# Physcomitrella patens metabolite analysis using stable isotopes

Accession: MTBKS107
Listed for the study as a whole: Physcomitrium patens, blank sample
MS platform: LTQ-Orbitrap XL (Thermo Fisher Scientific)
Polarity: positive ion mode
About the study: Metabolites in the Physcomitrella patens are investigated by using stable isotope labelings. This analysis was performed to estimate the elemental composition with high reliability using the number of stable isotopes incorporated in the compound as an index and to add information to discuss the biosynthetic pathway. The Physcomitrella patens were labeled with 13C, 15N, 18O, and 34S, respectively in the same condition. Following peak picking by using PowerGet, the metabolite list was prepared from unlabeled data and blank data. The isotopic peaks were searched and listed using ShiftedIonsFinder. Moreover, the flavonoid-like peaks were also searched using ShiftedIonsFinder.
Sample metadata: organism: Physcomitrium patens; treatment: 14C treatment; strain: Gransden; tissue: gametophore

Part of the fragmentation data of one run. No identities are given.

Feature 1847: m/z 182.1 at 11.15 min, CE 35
- Strong [over 20%]: 167.0, 138.1
- Weak [up to 20%]: 137.1

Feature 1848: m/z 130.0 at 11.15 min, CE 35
- Strong [over 20%]: 85.0, 84.0
- Weak [up to 20%]: 113.0, 103.1

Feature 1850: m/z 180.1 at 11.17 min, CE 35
- Strong [over 20%]: 166.0, 165.1, 136.1
- Weak [up to 20%]: 142.0, 137.1

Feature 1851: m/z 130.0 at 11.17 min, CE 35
- Strong [over 20%]: 84.0
- Weak [up to 20%]: 102.1

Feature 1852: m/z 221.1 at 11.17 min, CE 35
- Strong [over 20%]: 175.0
- Weak [up to 20%]: 204.1, 203.2

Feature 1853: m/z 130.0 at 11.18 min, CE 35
- Strong [over 20%]: 85.0, 84.1
- Weak [up to 20%]: 113.1, 103.0

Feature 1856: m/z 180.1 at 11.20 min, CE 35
- Strong [over 20%]: 166.0, 165.0, 136.1
- Weak [up to 20%]: 142.0, 137.2

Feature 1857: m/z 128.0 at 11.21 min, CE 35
- Strong [over 20%]: 84.0
- Weak [up to 20%]: 102.0

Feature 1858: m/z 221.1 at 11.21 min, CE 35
- Strong [over 20%]: 175.1
- Weak [up to 20%]: 204.0, 203.1

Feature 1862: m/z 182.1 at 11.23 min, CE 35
- Strong [over 20%]: 166.0, 165.0, 136.1
- Weak [up to 20%]: 141.9, 137.1

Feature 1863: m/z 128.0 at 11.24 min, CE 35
- Strong [over 20%]: 84.0
- Weak [up to 20%]: 102.1

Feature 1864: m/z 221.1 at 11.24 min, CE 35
- Strong [over 20%]: 175.1
- Weak [up to 20%]: 204.1, 203.1

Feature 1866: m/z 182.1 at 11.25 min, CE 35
- Strong [over 20%]: 167.0
- Weak [up to 20%]: 138.1, 137.2

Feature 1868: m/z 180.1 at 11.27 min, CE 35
- Strong [over 20%]: 166.1, 165.0, 136.1
- Weak [up to 20%]: 142.1, 137.2

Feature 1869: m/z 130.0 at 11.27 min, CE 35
- Strong [over 20%]: 84.0
- Weak [up to 20%]: 102.1

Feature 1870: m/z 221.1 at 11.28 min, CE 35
- Strong [over 20%]: 175.1
- Weak [up to 20%]: 204.1, 203.1

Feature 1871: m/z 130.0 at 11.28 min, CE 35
- Strong [over 20%]: 85.0, 84.0
- Weak [up to 20%]: 113.0, 103.1

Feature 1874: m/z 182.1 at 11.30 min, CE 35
- Strong [over 20%]: 166.1, 165.0, 136.0
- Weak [up to 20%]: 141.9, 137.1

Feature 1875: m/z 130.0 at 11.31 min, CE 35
- Strong [over 20%]: 84.0
- Weak [up to 20%]: 102.1

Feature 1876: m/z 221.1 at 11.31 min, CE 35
- Strong [over 20%]: 175.1
- Weak [up to 20%]: 204.1, 203.2

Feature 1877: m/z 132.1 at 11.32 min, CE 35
- Strong [over 20%]: 86.1
- Weak [up to 20%]: 85.2

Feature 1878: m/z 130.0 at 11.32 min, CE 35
- Strong [over 20%]: 85.0, 84.0
- Weak [up to 20%]: 113.1, 103.0

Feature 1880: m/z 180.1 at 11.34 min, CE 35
- Strong [over 20%]: 166.0, 165.1, 136.1
- Weak [up to 20%]: 142.1, 137.2

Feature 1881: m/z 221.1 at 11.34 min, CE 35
- Strong [over 20%]: 175.1
- Weak [up to 20%]: 204.0, 203.1

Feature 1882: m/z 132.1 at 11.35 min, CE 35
- Strong [over 20%]: 86.2

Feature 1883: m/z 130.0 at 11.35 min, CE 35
- Strong [over 20%]: 84.0
- Weak [up to 20%]: 102.0

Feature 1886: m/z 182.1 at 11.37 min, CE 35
- Strong [over 20%]: 166.0, 165.1, 136.1
- Weak [up to 20%]: 141.9, 137.1

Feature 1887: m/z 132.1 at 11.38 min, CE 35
- Strong [over 20%]: 86.1

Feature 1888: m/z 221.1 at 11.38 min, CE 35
- Strong [over 20%]: 175.1
- Weak [up to 20%]: 204.2, 203.1

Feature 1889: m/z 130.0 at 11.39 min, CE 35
- Strong [over 20%]: 84.0
- Weak [up to 20%]: 112.1, 102.0

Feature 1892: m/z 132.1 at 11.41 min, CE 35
- Strong [over 20%]: 87.1, 86.1
- Weak [up to 20%]: 85.1

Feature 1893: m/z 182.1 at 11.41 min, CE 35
- Strong [over 20%]: 165.0, 136.1

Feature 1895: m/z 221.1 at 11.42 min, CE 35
- Strong [over 20%]: 175.1
- Weak [up to 20%]: 204.1, 203.1

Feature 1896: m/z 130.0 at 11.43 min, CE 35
- Strong [over 20%]: 84.0
- Weak [up to 20%]: 112.1, 102.1, 74.1

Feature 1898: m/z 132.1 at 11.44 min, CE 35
- Strong [over 20%]: 87.1, 86.1
- Weak [up to 20%]: 85.2

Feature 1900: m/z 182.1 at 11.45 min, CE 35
- Strong [over 20%]: 165.0, 136.1

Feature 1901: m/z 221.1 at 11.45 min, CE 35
- Strong [over 20%]: 175.1
- Weak [up to 20%]: 204.1, 203.1

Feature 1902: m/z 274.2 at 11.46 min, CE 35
- Strong [over 20%]: 114.1, 100.1
- Weak [up to 20%]: 257.2, 256.1, 229.1, 196.1

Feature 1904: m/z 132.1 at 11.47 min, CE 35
- Strong [over 20%]: 87.1, 86.1

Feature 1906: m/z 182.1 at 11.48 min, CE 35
- Strong [over 20%]: 165.0, 136.1
